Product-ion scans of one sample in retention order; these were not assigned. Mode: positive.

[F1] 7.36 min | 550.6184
Product m/z	Relative intensity
80.946	82
158.953	43
184.888	65
188.085	46
216.919	39
275.162	36
298.341	100
307.700	43
400.797	37
487.259	37

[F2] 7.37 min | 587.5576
Product m/z	Relative intensity
80.950	20
90.972	9
216.926	20
256.955	9
264.863	15
310.832	9
326.958	10
393.197	9
585.444	42
587.549	100

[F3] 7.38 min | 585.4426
Product m/z	Relative intensity
80.950	31
214.019	23
233.014	19
249.881	19
266.872	34
299.128	22
300.855	20
372.832	25
542.980	20
585.450	100

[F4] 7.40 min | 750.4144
Product m/z	Relative intensity
216.917	27
226.947	27
387.204	20
488.187	17
694.361	26
695.350	35
709.377	100
710.391	37
711.374	52
712.382	51

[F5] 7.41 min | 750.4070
Product m/z	Relative intensity
165.925	12
218.921	13
219.093	12
315.052	18
693.358	13
695.367	21
709.380	100
710.394	56
711.385	46
712.379	38

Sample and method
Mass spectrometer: maXis
Run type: blank
Dataset: DrugMetabolism
Tags: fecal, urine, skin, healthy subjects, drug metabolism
